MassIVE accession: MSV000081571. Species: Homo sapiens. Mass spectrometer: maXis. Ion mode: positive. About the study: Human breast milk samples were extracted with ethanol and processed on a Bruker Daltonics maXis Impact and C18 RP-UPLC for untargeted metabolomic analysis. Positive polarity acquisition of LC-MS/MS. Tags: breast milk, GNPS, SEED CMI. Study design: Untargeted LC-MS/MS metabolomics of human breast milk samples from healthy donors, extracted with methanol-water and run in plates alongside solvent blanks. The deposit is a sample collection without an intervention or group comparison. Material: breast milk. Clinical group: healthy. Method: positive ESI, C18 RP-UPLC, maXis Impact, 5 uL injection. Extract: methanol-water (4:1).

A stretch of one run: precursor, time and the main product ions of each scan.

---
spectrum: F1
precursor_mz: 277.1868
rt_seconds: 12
mzs: [277.1862,260.1748,257.1487,245.0616,241.1616,224.1596,223.1529,184.0140,153.9965,127.0408]
intensities: [100,9,12,9,15,10,21,15,9,9]

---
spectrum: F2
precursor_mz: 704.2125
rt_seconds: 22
mzs: [366.1094,365.1051,362.0967,353.0901,325.1128,272.0648,163.0603,145.0502]
intensities: [6,100,26,4,4,2,12,4]

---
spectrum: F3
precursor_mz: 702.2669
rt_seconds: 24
mzs: [365.1054,363.0996,362.0961,353.0919,343.1236,325.1132,281.0709,272.0662,163.0606,145.0497]
intensities: [14,4,100,17,7,23,4,8,55,17]

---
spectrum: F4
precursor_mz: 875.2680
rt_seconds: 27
mzs: [533.6553,533.1536,363.0959,362.0960,353.0949]
intensities: [4,14,8,100,3]

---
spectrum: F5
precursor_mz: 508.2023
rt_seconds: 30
mzs: [365.1042,166.0876,163.0619,150.0704,149.0599,145.0507,138.0523,121.0870,120.0804,97.0275]
intensities: [40,74,10,4,11,10,5,7,100,5]

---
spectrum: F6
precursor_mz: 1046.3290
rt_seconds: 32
mzs: [534.1525,533.6550,533.1544,365.1031,363.0997,362.0961,353.0926,343.1248,325.1109,163.0604]
intensities: [9,21,42,23,9,100,4,4,9,6]

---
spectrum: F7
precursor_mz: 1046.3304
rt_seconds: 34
mzs: [534.1542,533.6546,533.1523,365.1029,364.0866,363.0968,362.0968,343.1246,325.1125,163.0622]
intensities: [5,20,33,15,2,9,100,3,7,6]

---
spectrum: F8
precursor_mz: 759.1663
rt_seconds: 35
mzs: [604.1544,603.1417,483.1033,435.0585,417.0473,393.0681,365.1047,321.0477,279.0388,261.0301]
intensities: [26,59,100,56,38,22,15,49,71,24]

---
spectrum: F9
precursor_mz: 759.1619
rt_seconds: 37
mzs: [603.1448,483.1063,437.0658,435.0596,419.0452,417.0418,365.1071,321.0499,279.0400,261.0291]
intensities: [37,100,14,28,24,25,10,64,34,15]

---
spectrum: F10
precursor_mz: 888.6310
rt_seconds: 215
mzs: [605.3008,477.2078,287.1774,286.1768,219.1124,211.1432,191.1175,189.1212,183.1472,120.0791]
intensities: [8,7,9,100,8,22,12,7,20,13]

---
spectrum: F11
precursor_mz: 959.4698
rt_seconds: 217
mzs: [858.9010,858.4014,385.2465,288.1852,287.1801,286.1759,211.1462,189.1235,183.1487,143.1177]
intensities: [6,8,6,3,13,100,13,5,16,3]

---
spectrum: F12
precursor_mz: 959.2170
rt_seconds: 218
mzs: [858.6600,729.3557,385.2427,287.1793,286.1759,211.1437,189.1247,183.1495,171.1149,86.0976]
intensities: [4,4,6,16,100,26,9,34,5,4]

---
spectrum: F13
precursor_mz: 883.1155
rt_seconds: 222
mzs: [880.1251,705.3665,629.3032,473.7234,287.1834,286.1768,228.1660,211.1478,184.1509,183.1464]
intensities: [8,7,7,6,19,100,7,22,8,21]

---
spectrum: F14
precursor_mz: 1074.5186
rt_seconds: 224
mzs: [979.1310,940.4195,401.2350,385.2411,288.1838,287.1786,286.1761,212.1446,211.1448,183.1515]
intensities: [7,6,4,5,4,23,100,5,17,15]

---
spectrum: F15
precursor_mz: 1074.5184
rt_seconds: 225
mzs: [979.4691,947.1136,940.4504,896.7369,385.2408,287.1819,286.1761,211.1485,189.1208,183.1500]
intensities: [6,5,6,6,6,16,100,11,8,19]

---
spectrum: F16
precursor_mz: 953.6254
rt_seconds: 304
mzs: [624.3685,436.2654,410.2441,323.1725,226.1170,211.1444,197.1278,183.1508,169.1353,110.0702]
intensities: [21,21,20,28,100,36,24,65,21,19]

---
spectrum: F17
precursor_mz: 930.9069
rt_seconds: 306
mzs: [453.2472,436.2587,354.1737,327.1631,324.1755,227.1167,226.1167,211.1441,198.1221,183.1487]
intensities: [32,31,56,24,25,25,100,44,29,57]

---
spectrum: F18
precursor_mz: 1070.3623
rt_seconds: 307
mzs: [624.3684,511.2812,485.2872,470.2420,436.2535,410.2399,324.2263,226.1182,211.1435,183.1488]
intensities: [26,23,23,29,30,20,25,100,61,42]

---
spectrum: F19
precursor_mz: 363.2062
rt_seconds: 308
mzs: [363.2082,255.1087,239.1071,238.0991,237.1006,220.0947,219.0895,201.0799,183.0707,161.0127]
intensities: [6,9,4,5,100,4,21,14,7,3]

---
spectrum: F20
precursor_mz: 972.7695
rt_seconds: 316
mzs: [697.3709,624.3694,436.2542,339.1994,310.2102,243.1408,226.1188,203.1215,155.1163,110.0714]
intensities: [24,38,30,25,30,26,100,30,30,23]

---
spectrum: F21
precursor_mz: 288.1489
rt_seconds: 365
mzs: [284.1549,283.1397,266.1322,265.1337,247.1213,229.1100,215.0573,214.1624,211.0981,98.9863]
intensities: [8,21,14,100,60,23,8,12,8,7]

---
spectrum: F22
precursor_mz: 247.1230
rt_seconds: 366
mzs: [247.1199,231.1486,229.1099,211.1349,211.1021,195.1254,190.0667,175.0273,149.0140,84.9590]
intensities: [100,6,60,6,34,10,6,6,7,8]

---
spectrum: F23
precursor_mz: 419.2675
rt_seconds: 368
mzs: [419.2657,283.1425,267.1353,266.1328,265.1317,248.1268,247.1210,229.1114,211.1004]
intensities: [3,11,5,11,100,4,67,13,8]

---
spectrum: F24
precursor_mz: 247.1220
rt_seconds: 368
mzs: [247.1209,229.1131,211.1003,182.9444,174.0715,164.9832,135.1162,110.9707,108.9977,106.0796]
intensities: [100,19,28,17,16,17,15,20,19,16]

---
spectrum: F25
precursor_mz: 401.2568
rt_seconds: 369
mzs: [283.1414,266.1342,265.1329,249.1543,248.1260,247.2719,247.1202,229.1089,213.1332,211.1006]
intensities: [7,11,100,9,7,5,49,8,7,8]

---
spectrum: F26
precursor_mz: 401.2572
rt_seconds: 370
mzs: [302.0480,283.1440,266.1273,265.1317,265.0901,249.1517,248.1265,247.1230,229.1135,211.0992]
intensities: [5,18,6,100,5,8,5,57,8,10]

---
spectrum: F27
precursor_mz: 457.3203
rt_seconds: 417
mzs: [311.1736,294.1673,293.1633,277.1859,276.1567,275.1530,258.1465,257.1419,240.1357,239.1335]
intensities: [5,5,46,5,11,100,2,22,2,12]

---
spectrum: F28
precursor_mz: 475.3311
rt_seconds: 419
mzs: [473.3392,312.1775,311.1800,294.1656,293.1636,276.1558,275.1537,258.1460,257.1429,239.1323]
intensities: [3,4,4,7,37,17,100,3,23,16]

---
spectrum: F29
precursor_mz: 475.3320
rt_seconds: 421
mzs: [473.3614,457.3192,311.1778,294.1714,293.1643,293.1281,276.1546,275.1527,257.1432,239.1331]
intensities: [4,5,6,6,51,4,6,100,21,8]

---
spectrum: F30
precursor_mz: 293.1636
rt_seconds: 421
mzs: [293.1620,277.1499,276.1553,275.1533,259.1534,258.1470,257.1439,240.1348,239.1306,226.1026]
intensities: [57,4,21,100,4,6,32,4,16,3]

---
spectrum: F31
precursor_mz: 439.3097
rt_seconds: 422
mzs: [311.1706,294.1745,293.1642,276.1583,275.1530,258.1431,257.1427,240.1334,239.1309,201.1892]
intensities: [6,5,56,20,100,4,36,4,14,5]

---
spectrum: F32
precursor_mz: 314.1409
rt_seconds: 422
mzs: [293.1621,291.1255,276.1552,275.1520,271.0975,269.0858,257.1429,239.1296,162.9697,149.0587]
intensities: [31,13,21,100,11,14,24,17,8,10]

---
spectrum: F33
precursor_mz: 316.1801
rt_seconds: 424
mzs: [294.1693,293.1647,291.1263,275.1546,273.1139,257.1444,253.0947,239.1321,147.1204,105.0344]
intensities: [13,36,7,100,5,33,6,12,6,6]

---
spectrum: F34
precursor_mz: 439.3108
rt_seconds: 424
mzs: [311.1782,298.1754,293.1622,293.1143,276.1541,275.1531,258.1521,257.1437,239.1322,201.1871]
intensities: [5,4,54,8,22,100,4,33,18,5]

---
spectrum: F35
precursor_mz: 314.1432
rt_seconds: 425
mzs: [309.1354,293.1679,291.1217,281.0995,276.1596,275.1519,257.1447,239.1360,149.0598,79.0858]
intensities: [23,38,16,15,13,100,46,16,21,9]

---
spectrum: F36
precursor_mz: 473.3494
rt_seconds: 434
mzs: [377.2196,359.2113,322.2271,321.1946,303.1843,285.1729,223.0491,217.1275,167.0223,149.0126]
intensities: [54,71,57,28,94,40,100,71,59,24]

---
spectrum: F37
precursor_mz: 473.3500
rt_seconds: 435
mzs: [377.2198,359.2135,322.2252,321.1935,303.1842,285.1752,223.0484,217.1271,167.0240,112.0283]
intensities: [43,46,47,37,100,34,70,35,39,35]

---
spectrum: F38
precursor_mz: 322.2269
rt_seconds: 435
mzs: [304.1849,303.1826,300.1362,285.2413,285.1704,267.1614,223.0476,167.0244,149.0144,130.9992]
intensities: [12,100,10,11,28,22,27,15,22,15]

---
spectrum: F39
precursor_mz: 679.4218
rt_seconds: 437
mzs: [587.4238,377.2133,375.2463,359.2120,341.2068,321.1981,304.1884,303.1847,285.1784,267.1617]
intensities: [16,26,23,41,18,34,28,100,23,17]

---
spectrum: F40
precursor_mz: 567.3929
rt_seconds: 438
mzs: [567.3948,359.2093,323.1973,321.1950,303.1846,301.1702,285.1967,285.1718,283.1553,267.1624]
intensities: [14,11,9,12,100,28,6,11,33,11]

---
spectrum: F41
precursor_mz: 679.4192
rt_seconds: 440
mzs: [569.4049,377.2182,359.2106,342.2034,341.1982,321.2008,315.1595,303.1848,285.1735,184.0721]
intensities: [27,16,52,15,19,19,17,100,21,35]

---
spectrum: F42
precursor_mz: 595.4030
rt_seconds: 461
mzs: [337.1938,336.1930,335.1888,318.1818,317.1787,301.2083]
intensities: [2,20,100,17,74,3]

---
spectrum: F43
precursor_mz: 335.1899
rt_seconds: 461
mzs: [335.1879,318.1864,317.1806,191.0029,189.0043,174.9916,166.9994,157.0148,153.9924,140.9860]
intensities: [100,30,84,17,41,29,20,17,18,21]

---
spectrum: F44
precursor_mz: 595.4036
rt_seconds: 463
mzs: [353.2032,336.1947,335.1894,318.1832,317.1790,301.2017]
intensities: [3,14,100,14,78,3]

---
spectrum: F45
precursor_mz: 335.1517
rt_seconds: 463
mzs: [331.1364,329.1151,318.1813,317.1783,225.0420,189.0065,174.9930,149.0106,142.9980,140.9879]
intensities: [18,18,30,100,14,17,15,13,13,30]

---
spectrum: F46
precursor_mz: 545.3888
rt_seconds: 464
mzs: [390.3005,353.1982,343.1996,336.1937,335.1903,319.1852,318.1819,317.1801,301.2021,279.0194]
intensities: [2,9,3,20,100,3,8,77,4,2]

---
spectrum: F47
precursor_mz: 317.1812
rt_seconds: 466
mzs: [317.1790,301.2180,270.1607,241.0772,227.0955,221.0747,215.0600,169.0224,139.9972,128.9838]
intensities: [100,7,7,6,13,8,7,7,7,10]

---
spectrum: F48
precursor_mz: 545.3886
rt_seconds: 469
mzs: [495.2321,458.3748,353.1946,338.2432,336.1960,335.1910,318.1826,317.1808,275.9179,181.0251]
intensities: [3,4,3,3,17,100,17,54,3,3]

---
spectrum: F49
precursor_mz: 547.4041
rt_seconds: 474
mzs: [332.2399,331.2274,330.2042,329.2000,313.1958,312.1953,311.1894,294.1832,293.1792]
intensities: [2,2,15,100,2,19,92,3,29]

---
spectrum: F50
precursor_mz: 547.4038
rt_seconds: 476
mzs: [365.1098,336.7638,330.2047,329.2003,312.1942,311.1893,293.1791,186.9561,185.0806,108.0553]
intensities: [5,5,16,95,18,100,27,5,5,5]

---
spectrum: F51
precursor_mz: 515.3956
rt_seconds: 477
mzs: [405.2554,387.2424,350.7569,350.2569,331.2157,313.2041,231.1432,223.0487,167.0206,149.0136]
intensities: [30,65,32,86,100,31,30,61,30,23]

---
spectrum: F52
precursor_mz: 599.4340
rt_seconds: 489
mzs: [360.2206,356.2194,355.2182,339.2316,338.2094,337.2054,321.2260,320.1950,319.1944]
intensities: [2,5,18,3,15,100,2,7,24]

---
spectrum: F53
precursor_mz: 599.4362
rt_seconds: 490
mzs: [356.2207,355.2176,339.2034,338.2097,337.2053,320.1989,319.1962,303.2180]
intensities: [4,20,2,21,100,5,19,2]

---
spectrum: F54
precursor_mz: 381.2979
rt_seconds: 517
mzs: [381.3024,203.0205,199.0265,189.0049,185.0112,176.9869,174.9901,170.9958,167.0367,161.0109]
intensities: [41,43,58,100,64,45,80,82,36,41]

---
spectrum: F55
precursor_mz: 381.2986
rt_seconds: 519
mzs: [205.0152,203.0209,199.0248,189.0072,185.0108,174.9899,170.9946,167.0359,142.9990,131.0015]
intensities: [27,53,31,100,77,59,32,30,25,45]

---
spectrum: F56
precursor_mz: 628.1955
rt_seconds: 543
mzs: [371.1060,359.0299,356.0745,355.0704,299.0635,285.0085,281.0476,225.0470,223.0649,167.0557]
intensities: [18,28,39,100,45,31,16,23,68,18]

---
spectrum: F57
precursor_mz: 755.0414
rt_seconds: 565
mzs: [621.4232,571.5207,505.3321,447.3103,392.2945,389.2569,363.2950,362.2863,184.0747,115.0792]
intensities: [12,8,10,7,8,11,8,13,100,7]

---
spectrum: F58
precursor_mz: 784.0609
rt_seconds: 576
mzs: [737.4997,679.4665,621.4094,563.3777,505.3304,447.2916,389.2491,233.1792,185.0757,184.0746]
intensities: [2,4,3,3,3,4,4,3,9,100]

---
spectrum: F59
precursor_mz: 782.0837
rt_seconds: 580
mzs: [601.5120,505.3400,447.3077,389.2448,313.1974,253.1445,185.0744,184.1305,184.0738,175.1352]
intensities: [7,9,7,17,9,6,8,7,100,12]

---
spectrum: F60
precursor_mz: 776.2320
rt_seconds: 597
mzs: [429.0889,371.1044,359.0279,357.0672,356.0707,355.0713,299.0612,285.0096,223.0646,167.0555]
intensities: [38,27,69,40,40,100,73,25,45,25]

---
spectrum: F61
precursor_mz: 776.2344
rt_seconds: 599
mzs: [429.0887,372.1032,371.0999,359.0305,355.0694,341.0183,299.0654,297.0862,285.0125,223.0619]
intensities: [27,19,36,31,100,24,79,23,41,37]

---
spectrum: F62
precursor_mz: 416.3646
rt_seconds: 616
mzs: [416.3682,205.1188,191.1052,164.0837,152.0803,151.0765,150.1246,150.0673,137.0586,95.0873]
intensities: [18,7,22,4,12,100,4,20,6,4]

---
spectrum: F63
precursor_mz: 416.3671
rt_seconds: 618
mzs: [416.3621,289.2317,205.1201,191.1072,152.0826,151.0764,150.0705,148.0734,123.0825,107.0468]
intensities: [9,5,12,31,18,100,24,6,10,6]

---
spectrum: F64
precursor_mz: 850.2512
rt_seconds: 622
mzs: [431.0826,429.0907,373.0881,371.0989,359.0327,357.0659,356.0710,355.0725,299.0606,285.0094]
intensities: [18,24,33,42,46,23,22,100,62,29]

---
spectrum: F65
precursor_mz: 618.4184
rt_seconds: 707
mzs: [618.4153,558.0138,540.0172,471.2004,455.9975,291.2322,290.0054,247.2085,205.1071,115.9661]
intensities: [43,100,94,47,50,56,47,60,48,99]
